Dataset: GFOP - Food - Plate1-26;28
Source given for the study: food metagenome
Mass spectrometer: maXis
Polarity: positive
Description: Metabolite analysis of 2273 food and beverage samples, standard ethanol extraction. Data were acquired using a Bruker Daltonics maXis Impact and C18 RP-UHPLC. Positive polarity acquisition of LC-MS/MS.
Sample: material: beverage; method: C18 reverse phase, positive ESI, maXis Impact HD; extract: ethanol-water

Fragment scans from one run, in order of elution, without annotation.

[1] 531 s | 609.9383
447.294 (999), 389.254 (903), 505.332 (738), 117.092 (511), 563.379 (419), 99.081 (408), 371.238 (367), 506.335 (353), 365.113 (349), 175.136 (301)

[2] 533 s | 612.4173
612.414 (999), 389.253 (84), 447.302 (80), 563.374 (63), 331.208 (56), 505.333 (54), 175.133 (42), 365.106 (39), 117.089 (31)

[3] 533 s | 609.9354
447.292 (999), 365.108 (705), 448.304 (466), 563.378 (449), 505.338 (408), 389.254 (391), 117.092 (381), 331.211 (338), 157.125 (304), 487.326 (277)

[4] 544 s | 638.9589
389.247 (999), 447.290 (949), 175.137 (838), 117.092 (672), 505.336 (572), 313.197 (566), 621.420 (461), 233.177 (422)

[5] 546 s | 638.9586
505.340 (999), 389.251 (902), 447.294 (749), 117.092 (703), 175.138 (581), 365.107 (560), 233.172 (545), 563.378 (530), 371.238 (504), 448.296 (443), 186.124 (403), 331.211 (398)

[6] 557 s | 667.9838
622.027 (999), 447.296 (833), 365.104 (773), 505.340 (633), 117.092 (540), 563.377 (474), 389.250 (422), 371.242 (392), 575.504 (385), 233.178 (355), 506.337 (351), 331.207 (318), 157.123 (292), 623.027 (289)

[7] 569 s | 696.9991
365.107 (999), 165.090 (804), 447.296 (761), 599.513 (510), 145.047 (486), 389.250 (480), 601.519 (476), 505.334 (412), 117.091 (386), 563.372 (362), 575.518 (345), 600.507 (335), 597.494 (325), 127.038 (305)

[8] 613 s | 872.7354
365.106 (999), 746.695 (410), 747.703 (361), 307.265 (343), 480.396 (248), 481.404 (139), 748.703 (128), 366.110 (120), 165.091 (105), 308.267 (71), 482.409 (45), 872.732 (39), 263.235 (37), 177.114 (36)

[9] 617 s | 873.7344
365.107 (999), 746.694 (448), 307.262 (440), 747.700 (395), 480.398 (269), 366.110 (174), 873.739 (169), 481.401 (167), 748.705 (158), 165.091 (129), 308.267 (92), 263.237 (67), 482.405 (50), 184.073 (49)

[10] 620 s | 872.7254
365.107 (999), 307.264 (518), 746.694 (456), 747.702 (383), 480.397 (323), 481.404 (170), 748.702 (162), 366.109 (158), 165.091 (143), 308.267 (105), 133.087 (51), 184.075 (43), 263.238 (42), 607.435 (38)

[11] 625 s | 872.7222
365.107 (999), 307.263 (532), 746.696 (407), 747.701 (368), 480.397 (256), 748.706 (178), 481.403 (167), 366.110 (137), 165.091 (129), 308.266 (125), 133.087 (66), 263.239 (57), 482.409 (55), 749.709 (55)

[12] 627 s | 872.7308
365.107 (999), 307.264 (591), 746.694 (441), 747.701 (346), 480.397 (290), 481.400 (145), 366.110 (132), 165.091 (129), 748.703 (117), 308.267 (114), 133.087 (73), 184.075 (52), 872.721 (49), 166.095 (41)

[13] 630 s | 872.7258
365.106 (999), 307.264 (580), 746.694 (369), 747.700 (348), 480.398 (239), 366.109 (138), 481.401 (135), 748.704 (100), 308.265 (98), 263.238 (82), 165.091 (75), 133.085 (55), 482.410 (55), 177.112 (49)

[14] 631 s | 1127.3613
307.264 (999), 263.237 (194), 308.265 (181), 245.227 (101), 133.086 (85), 1051.678 (80), 309.278 (65), 281.248 (56), 1052.681 (54), 365.107 (48), 311.293 (42), 264.241 (40), 239.149 (37), 177.112 (37)

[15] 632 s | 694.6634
694.663 (999), 365.106 (431), 428.367 (230), 165.092 (180), 692.663 (98), 307.267 (88), 575.507 (84), 597.486 (81), 599.500 (79), 577.526 (73), 203.106 (67), 203.051 (61), 576.516 (55), 366.109 (53)

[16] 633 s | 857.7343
307.264 (999), 165.091 (687), 857.732 (603), 308.267 (244), 365.107 (189), 429.371 (185), 441.376 (143), 443.389 (132), 133.085 (121), 428.365 (114), 309.278 (111), 263.235 (111), 442.379 (93), 177.112 (86)

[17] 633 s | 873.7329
365.105 (999), 307.264 (689), 746.696 (485), 747.702 (367), 480.398 (278), 308.266 (172), 748.703 (139), 481.402 (136), 366.110 (135), 165.091 (129), 873.736 (101), 133.087 (69), 263.237 (61), 245.226 (54)

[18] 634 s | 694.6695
694.663 (999), 365.106 (397), 165.090 (278), 428.365 (193), 599.510 (98), 597.490 (90), 307.266 (86), 576.506 (73), 366.109 (73), 309.276 (68), 204.114 (66), 577.527 (64), 203.055 (61), 429.368 (57)

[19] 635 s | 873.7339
365.106 (999), 307.264 (718), 746.695 (445), 747.702 (372), 480.396 (285), 308.266 (169), 748.711 (166), 481.404 (152), 873.733 (150), 366.108 (138), 263.239 (98), 165.092 (95), 133.087 (85), 367.111 (60)

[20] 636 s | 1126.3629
307.263 (999), 308.267 (214), 263.236 (161), 1051.678 (93), 245.226 (79), 133.086 (72), 281.249 (58), 177.112 (54), 309.276 (53), 1052.686 (49), 264.242 (39), 289.251 (36), 351.292 (33), 365.105 (30)

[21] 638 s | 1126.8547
307.263 (999), 308.266 (221), 263.238 (173), 133.086 (90), 245.227 (88), 1051.675 (83), 309.277 (61), 177.112 (61), 365.108 (43), 1052.674 (41), 264.240 (41), 351.291 (37), 89.060 (35), 333.280 (34)

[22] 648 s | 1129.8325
307.263 (999), 1129.837 (318), 308.267 (264), 263.238 (198), 1051.678 (120), 245.227 (108), 133.086 (87), 1052.684 (70), 309.274 (69), 679.473 (37), 281.247 (36), 264.239 (35), 365.107 (35), 177.111 (33)

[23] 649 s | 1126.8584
307.263 (999), 308.268 (218), 263.237 (201), 1051.678 (112), 245.227 (103), 133.086 (78), 309.276 (66), 1052.678 (58), 281.247 (54), 264.241 (43), 177.112 (33), 679.472 (30), 333.279 (28), 195.122 (25)

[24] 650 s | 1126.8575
307.264 (999), 308.266 (213), 263.237 (170), 1051.682 (108), 245.226 (87), 1052.682 (61), 309.276 (61), 133.087 (58), 177.113 (42), 281.248 (40), 351.288 (39), 89.061 (37), 264.241 (31), 1046.719 (26)

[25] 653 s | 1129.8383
307.264 (999), 1129.838 (311), 308.267 (239), 263.238 (185), 1051.676 (146), 245.227 (124), 1052.678 (94), 133.086 (75), 309.276 (70), 281.247 (53), 1053.689 (35), 177.112 (33), 365.109 (31), 679.471 (30)

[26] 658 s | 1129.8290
307.264 (999), 1129.834 (324), 308.267 (245), 263.236 (168), 1051.676 (146), 245.227 (114), 1052.679 (90), 309.277 (72), 281.247 (59), 133.087 (58), 264.241 (41), 1053.681 (39), 177.111 (36), 679.972 (34)

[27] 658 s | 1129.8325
307.264 (999), 1129.837 (360), 308.267 (254), 263.237 (206), 1051.675 (163), 245.225 (110), 309.276 (80), 1052.685 (73), 133.086 (55), 281.248 (53), 1053.684 (34), 165.128 (32), 97.102 (30), 123.117 (28)

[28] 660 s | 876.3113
307.264 (999), 365.106 (577), 308.267 (215), 747.706 (174), 873.735 (107), 133.088 (107), 748.707 (104), 366.110 (103), 165.091 (90), 263.238 (85), 481.404 (68), 245.228 (63), 874.747 (62), 746.694 (57)

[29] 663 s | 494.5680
494.566 (999), 365.105 (100), 492.550 (84), 453.335 (43), 336.804 (41), 203.052 (35)

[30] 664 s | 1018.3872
307.263 (999), 308.269 (245), 263.237 (126), 133.086 (111), 1014.699 (107), 245.226 (99), 1015.038 (66), 177.112 (64), 309.277 (59), 239.149 (40), 365.107 (38), 109.103 (36), 89.061 (34), 195.122 (34)

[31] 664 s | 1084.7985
307.263 (999), 308.267 (210), 263.238 (188), 1084.810 (177), 133.086 (141), 245.226 (92), 195.124 (80), 309.279 (65), 239.149 (61), 283.178 (59), 177.112 (59), 89.061 (51), 351.289 (37), 831.547 (33)

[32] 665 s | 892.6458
307.263 (999), 892.641 (233), 308.267 (213), 263.237 (92), 365.108 (86), 133.086 (77), 309.273 (77), 245.226 (67), 787.514 (64), 747.704 (57), 613.338 (52), 166.091 (48), 788.023 (46), 657.368 (45)

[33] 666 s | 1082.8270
307.263 (999), 308.268 (243), 263.237 (187), 133.086 (130), 309.276 (108), 195.122 (100), 245.227 (94), 239.149 (94), 89.061 (58), 177.113 (56), 1078.738 (48), 283.175 (47), 1079.068 (43), 333.280 (36)

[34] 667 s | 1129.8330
307.263 (999), 1129.836 (434), 308.267 (236), 263.237 (185), 1051.675 (142), 245.227 (118), 1052.686 (87), 309.275 (75), 281.248 (58), 133.088 (46), 679.468 (46), 1053.682 (41), 264.238 (39), 177.113 (32)

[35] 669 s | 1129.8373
307.264 (999), 1129.837 (410), 308.266 (222), 263.236 (195), 1051.676 (162), 245.227 (107), 1052.684 (103), 281.247 (60), 309.275 (51), 133.086 (49), 679.471 (44), 1053.688 (41), 179.144 (36), 239.151 (35)

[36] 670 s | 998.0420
307.264 (999), 308.267 (233), 263.238 (130), 133.086 (120), 309.277 (68), 177.113 (67), 239.148 (45), 245.225 (41), 89.060 (41), 283.175 (32), 365.106 (31), 95.086 (31), 995.727 (30), 995.231 (28)

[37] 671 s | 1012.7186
307.264 (999), 308.267 (279), 263.236 (154), 309.278 (111), 133.086 (101), 245.227 (84), 177.114 (65), 283.174 (57), 89.061 (55), 239.147 (41), 95.086 (34), 195.125 (31), 123.117 (22), 289.257 (21)

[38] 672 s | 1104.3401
307.263 (999), 308.267 (216), 263.237 (147), 133.087 (114), 309.278 (69), 177.113 (63), 245.228 (54), 963.622 (47), 1102.766 (43), 365.110 (39), 311.295 (38), 195.123 (36), 423.064 (35), 239.149 (34)

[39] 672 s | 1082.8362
307.264 (999), 308.268 (192), 263.237 (145), 133.086 (99), 309.274 (79), 245.228 (66), 239.149 (62), 1078.741 (60), 1079.409 (56), 195.123 (53), 177.113 (52), 1079.070 (49), 283.174 (48), 89.061 (43)

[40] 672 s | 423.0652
365.106 (999), 203.051 (608), 185.044 (215), 366.111 (139), 421.204 (57), 367.103 (49)

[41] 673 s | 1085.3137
307.264 (999), 1085.308 (288), 308.268 (233), 133.088 (137), 263.237 (136), 245.226 (114), 239.151 (93), 309.278 (86), 177.111 (74), 195.125 (72), 264.241 (48), 1082.797 (43), 89.060 (40), 283.173 (39)

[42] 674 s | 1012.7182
307.264 (999), 308.266 (232), 263.238 (145), 133.086 (118), 309.279 (90), 245.228 (89), 177.113 (74), 89.062 (56), 283.177 (44), 289.253 (38), 195.122 (37), 264.242 (35), 239.148 (34), 365.110 (32)

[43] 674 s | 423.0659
365.105 (999), 203.053 (492), 185.043 (268), 366.111 (130), 204.053 (67), 367.114 (64), 421.203 (52)

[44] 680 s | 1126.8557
307.263 (999), 308.268 (209), 263.238 (187), 245.227 (126), 1051.674 (121), 1052.680 (77), 133.087 (76), 309.275 (56), 281.248 (55), 351.291 (28), 177.112 (28), 264.242 (28), 679.474 (24), 137.133 (23)

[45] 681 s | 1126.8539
307.264 (999), 308.267 (219), 263.238 (196), 1051.682 (107), 245.227 (98), 1052.680 (69), 281.248 (65), 309.277 (60), 133.086 (48), 679.468 (37), 264.241 (37), 351.291 (29), 1095.705 (29), 1046.723 (26)

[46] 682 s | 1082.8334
307.264 (999), 308.267 (225), 263.238 (162), 133.086 (130), 195.123 (107), 309.278 (86), 245.226 (79), 1079.078 (77), 177.115 (71), 239.150 (55), 283.176 (53), 1078.741 (48), 1079.426 (48), 264.241 (45)

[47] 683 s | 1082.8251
307.264 (999), 308.268 (196), 263.238 (149), 133.086 (123), 309.277 (102), 245.225 (93), 1079.414 (86), 1079.076 (67), 195.123 (66), 239.151 (59), 177.113 (54), 89.060 (47), 569.404 (44), 875.571 (41)

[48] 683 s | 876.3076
307.264 (999), 365.106 (370), 308.269 (236), 133.087 (133), 165.091 (91), 747.702 (90), 263.236 (87), 873.741 (77), 245.223 (71), 748.709 (69), 309.281 (59), 177.113 (57), 657.376 (51), 451.362 (49)

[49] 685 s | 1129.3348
307.264 (999), 1129.336 (719), 308.267 (259), 263.237 (245), 1051.680 (185), 245.227 (129), 1052.683 (96), 281.249 (68), 133.087 (67), 309.275 (53), 264.242 (40), 1053.689 (39), 149.133 (31), 679.469 (31)

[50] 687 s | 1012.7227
307.264 (999), 308.267 (197), 263.239 (142), 133.087 (120), 309.279 (76), 177.111 (52), 245.224 (48), 239.151 (46), 351.291 (44), 283.176 (38), 195.125 (38), 89.060 (29), 1010.372 (28), 283.265 (25)

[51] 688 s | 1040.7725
307.265 (999), 308.267 (257), 1040.781 (223), 263.237 (190), 245.227 (104), 133.087 (94), 309.278 (82), 177.114 (52), 1039.259 (43), 1038.706 (41), 365.107 (37), 195.122 (36), 1038.753 (34), 89.060 (33)

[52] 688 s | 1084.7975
307.264 (999), 1084.808 (255), 308.267 (235), 263.236 (167), 133.086 (118), 309.276 (88), 245.226 (70), 195.123 (69), 239.149 (51), 89.061 (49), 283.176 (48), 875.570 (44), 1082.762 (39), 1083.282 (38)

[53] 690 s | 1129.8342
307.263 (999), 1129.836 (502), 263.237 (227), 308.267 (193), 1051.678 (158), 245.227 (103), 1052.680 (89), 309.274 (61), 133.087 (56), 264.242 (51), 281.249 (47), 1053.682 (37), 177.113 (37), 679.472 (36)

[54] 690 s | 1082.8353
307.264 (999), 308.267 (220), 263.238 (136), 133.085 (110), 245.226 (79), 239.150 (64), 195.123 (61), 1078.738 (60), 309.273 (56), 1079.421 (55), 177.112 (53), 89.060 (51), 1079.071 (46), 831.545 (41)

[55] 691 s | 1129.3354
307.264 (999), 1129.335 (648), 263.237 (209), 308.267 (208), 1051.679 (164), 245.226 (105), 1052.684 (90), 281.249 (55), 264.240 (54), 309.275 (52), 133.087 (43), 1053.681 (31), 679.473 (31), 1126.842 (30)

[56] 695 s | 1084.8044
307.263 (999), 1084.810 (344), 308.267 (241), 263.237 (175), 133.087 (157), 309.278 (128), 245.226 (103), 239.150 (83), 195.123 (80), 283.177 (65), 177.111 (54), 311.298 (52), 89.061 (49), 875.569 (49)

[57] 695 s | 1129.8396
307.264 (999), 1129.835 (563), 263.238 (235), 308.267 (233), 1051.677 (172), 245.226 (105), 1052.685 (101), 281.249 (66), 1053.688 (50), 264.241 (48), 309.279 (46), 133.086 (45), 679.471 (42), 679.974 (36)

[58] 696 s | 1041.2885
307.264 (999), 1041.284 (315), 308.265 (219), 263.237 (140), 309.278 (102), 133.086 (100), 245.226 (74), 875.580 (48), 283.178 (40), 239.148 (40), 1039.760 (37), 177.115 (37), 365.106 (35), 1039.257 (34)

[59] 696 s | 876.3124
307.264 (999), 365.108 (240), 308.267 (209), 133.087 (106), 263.237 (78), 165.092 (64), 245.226 (63), 747.703 (58), 766.009 (58), 309.275 (51), 451.351 (48), 177.114 (46), 789.446 (41), 873.287 (41)

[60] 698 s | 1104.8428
307.263 (999), 308.267 (184), 263.237 (165), 133.086 (104), 245.226 (89), 1103.099 (61), 963.622 (59), 1102.760 (53), 309.276 (48), 1007.658 (41), 264.241 (37), 95.087 (37), 109.102 (35), 1008.658 (34)

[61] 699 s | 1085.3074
307.264 (999), 1085.307 (455), 263.237 (182), 308.265 (175), 133.087 (155), 309.277 (143), 245.227 (116), 239.149 (96), 1083.789 (63), 1083.287 (56), 831.542 (56), 1082.771 (51), 195.122 (48), 177.114 (46)

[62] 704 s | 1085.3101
307.265 (999), 1085.310 (502), 263.237 (194), 308.267 (173), 133.087 (93), 309.278 (91), 195.124 (85), 245.226 (84), 89.061 (64), 283.178 (64), 1083.782 (58), 239.148 (57), 177.115 (57), 875.567 (52)

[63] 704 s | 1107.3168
307.264 (999), 1107.323 (472), 308.268 (209), 263.238 (205), 245.228 (102), 309.276 (72), 133.087 (67), 1007.649 (64), 264.239 (45), 963.614 (41), 1008.654 (37), 1105.797 (36), 1105.305 (34), 365.109 (34)

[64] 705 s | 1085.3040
307.264 (999), 1085.309 (523), 308.268 (225), 263.239 (178), 133.086 (163), 245.226 (101), 239.148 (85), 309.275 (72), 283.175 (69), 195.123 (58), 1082.785 (57), 264.243 (53), 875.572 (52), 281.244 (51)

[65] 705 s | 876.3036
307.263 (999), 365.104 (249), 308.267 (188), 263.238 (84), 245.226 (83), 766.009 (56), 166.091 (49), 165.092 (45), 133.086 (45), 195.122 (45), 451.356 (43), 747.709 (42), 177.111 (33), 366.114 (32)

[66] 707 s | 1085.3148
307.263 (999), 1085.307 (607), 308.269 (246), 263.237 (201), 133.086 (111), 309.277 (93), 1083.283 (92), 283.177 (79), 195.124 (72), 875.573 (68), 245.227 (68), 1082.780 (66), 239.147 (61), 1083.782 (51)

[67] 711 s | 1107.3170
307.263 (999), 1107.322 (555), 308.267 (250), 263.236 (157), 245.227 (112), 1007.662 (88), 1008.653 (75), 309.275 (69), 177.111 (59), 133.086 (52), 963.627 (52), 281.245 (52), 1104.787 (51), 1105.794 (48)

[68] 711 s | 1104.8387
307.264 (999), 308.268 (237), 263.236 (216), 245.228 (106), 133.087 (76), 1007.648 (69), 309.280 (62), 1102.763 (62), 1102.426 (58), 963.634 (52), 264.241 (52), 1103.091 (45), 89.060 (42), 1102.088 (41)

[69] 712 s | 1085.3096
307.264 (999), 1085.306 (578), 308.265 (268), 263.237 (204), 133.087 (138), 239.151 (104), 245.225 (97), 309.275 (90), 195.123 (76), 1083.289 (71), 1082.789 (64), 1082.743 (57), 831.549 (56), 1083.753 (52)

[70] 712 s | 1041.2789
307.264 (999), 1041.283 (396), 308.268 (206), 263.237 (146), 309.280 (108), 133.085 (95), 177.113 (89), 245.230 (76), 1039.264 (67), 875.569 (54), 1038.740 (54), 1039.754 (48), 135.120 (44), 310.281 (40)

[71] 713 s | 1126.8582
307.264 (999), 308.267 (220), 263.237 (192), 1051.676 (123), 245.226 (87), 1052.676 (61), 133.086 (53), 309.272 (48), 281.249 (41), 89.062 (31), 264.243 (30), 123.117 (28), 195.123 (27), 177.113 (26)

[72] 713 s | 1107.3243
307.263 (999), 1107.321 (635), 308.266 (257), 263.238 (236), 245.226 (94), 1007.648 (79), 133.087 (69), 1008.652 (61), 309.274 (58), 281.248 (58), 1104.782 (47), 1105.809 (47), 1105.292 (43), 963.625 (38)

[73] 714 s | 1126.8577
307.264 (999), 263.237 (191), 308.267 (171), 1051.680 (133), 245.227 (97), 309.278 (88), 281.249 (69), 1052.686 (66), 264.241 (40), 133.086 (38), 177.114 (34), 679.472 (33), 165.127 (30), 239.147 (28)

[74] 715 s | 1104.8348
307.264 (999), 308.269 (227), 263.237 (202), 245.226 (119), 1007.649 (76), 309.273 (66), 133.085 (66), 1102.771 (62), 264.244 (57), 1102.093 (50), 1102.411 (47), 1008.650 (44), 1103.082 (42), 281.248 (37)

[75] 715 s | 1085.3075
307.264 (999), 1085.311 (655), 308.269 (243), 263.238 (204), 245.229 (122), 1083.292 (119), 133.086 (112), 177.114 (81), 1082.776 (79), 309.275 (71), 195.125 (71), 239.150 (70), 1083.765 (70), 283.177 (69)

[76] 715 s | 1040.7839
307.263 (999), 1040.780 (446), 308.268 (205), 263.237 (165), 133.086 (130), 245.226 (106), 309.278 (92), 311.294 (72), 875.569 (51), 1038.741 (49), 195.122 (43), 591.412 (41), 283.174 (41), 89.061 (40)

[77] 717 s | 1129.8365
307.264 (999), 1129.836 (635), 263.238 (246), 308.266 (218), 1051.682 (176), 245.226 (112), 1052.682 (93), 281.246 (71), 264.240 (64), 309.276 (56), 133.086 (54), 177.112 (40), 179.143 (37), 1126.764 (32)

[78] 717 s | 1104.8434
307.264 (999), 308.267 (234), 263.238 (224), 245.226 (89), 1007.647 (86), 281.252 (77), 133.087 (68), 177.113 (65), 1102.765 (63), 1102.410 (51), 1008.659 (50), 309.275 (40), 149.134 (37), 89.062 (36)

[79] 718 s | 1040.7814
307.264 (999), 1040.777 (410), 308.266 (269), 263.239 (196), 309.279 (139), 177.114 (96), 133.086 (88), 245.226 (79), 1038.750 (59), 1039.256 (59), 311.294 (58), 351.297 (51), 239.148 (51), 875.572 (50)

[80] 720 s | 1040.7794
307.264 (999), 1040.778 (468), 308.269 (213), 263.237 (206), 309.275 (152), 133.088 (123), 1038.753 (87), 245.226 (70), 1039.255 (69), 875.569 (59), 89.062 (51), 1037.712 (51), 177.110 (46), 876.575 (45)

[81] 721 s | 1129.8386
307.264 (999), 1129.834 (636), 308.268 (224), 263.238 (211), 1051.678 (178), 245.226 (109), 1052.680 (96), 309.275 (86), 281.248 (67), 264.241 (57), 679.469 (47), 1127.797 (44), 239.149 (43), 875.573 (42)

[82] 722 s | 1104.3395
307.264 (999), 308.268 (198), 263.238 (176), 245.226 (120), 309.274 (93), 1007.652 (83), 133.085 (76), 1102.758 (56), 1008.651 (48), 963.625 (46), 165.166 (44), 264.240 (40), 1102.428 (38), 177.113 (37)

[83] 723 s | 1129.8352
307.264 (999), 1129.835 (678), 263.238 (266), 308.268 (198), 1051.680 (182), 245.228 (114), 1052.682 (87), 281.245 (68), 309.276 (64), 1053.683 (43), 133.085 (38), 264.242 (37), 1128.324 (37), 1127.101 (35)

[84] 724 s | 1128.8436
307.264 (999), 1128.831 (586), 308.266 (235), 263.238 (191), 1051.682 (152), 245.228 (131), 1052.680 (98), 309.275 (58), 133.085 (54), 264.241 (46), 195.122 (42), 149.132 (37), 281.251 (36), 1053.699 (34)

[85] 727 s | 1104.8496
307.264 (999), 308.268 (187), 263.238 (153), 245.227 (106), 1007.654 (72), 1103.086 (63), 309.274 (56), 1008.649 (53), 133.088 (51), 281.249 (46), 264.242 (42), 1102.413 (38), 177.113 (35), 111.118 (34)

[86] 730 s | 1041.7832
307.264 (999), 1041.783 (415), 308.266 (236), 263.238 (229), 245.226 (131), 309.279 (117), 133.087 (99), 875.572 (81), 1038.749 (71), 1039.253 (65), 89.059 (56), 95.088 (55), 283.177 (53), 1039.757 (52)

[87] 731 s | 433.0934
365.105 (999), 203.053 (593), 366.110 (215), 185.043 (178), 204.055 (73), 164.075 (66), 431.268 (54), 431.304 (48)

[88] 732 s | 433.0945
365.106 (999), 203.052 (315), 185.040 (106), 366.109 (104), 431.280 (52), 431.319 (51), 165.088 (47)

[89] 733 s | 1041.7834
307.265 (999), 1041.781 (391), 308.269 (193), 263.240 (170), 309.279 (103), 245.225 (96), 133.087 (75), 1039.730 (64), 875.583 (57), 195.122 (54), 177.114 (54), 1038.764 (54), 1039.253 (50), 311.297 (47)

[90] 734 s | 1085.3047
307.264 (999), 1085.311 (613), 263.238 (272), 308.268 (240), 133.088 (117), 245.227 (98), 264.244 (82), 1082.788 (81), 239.149 (81), 1083.792 (79), 309.273 (61), 177.112 (60), 1083.296 (52), 919.612 (44)

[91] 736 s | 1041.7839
307.263 (999), 1041.784 (505), 308.269 (232), 263.238 (180), 133.086 (102), 309.278 (102), 245.229 (83), 1039.259 (81), 1039.756 (67), 591.422 (62), 311.290 (61), 1038.754 (60), 177.113 (55), 875.578 (54)
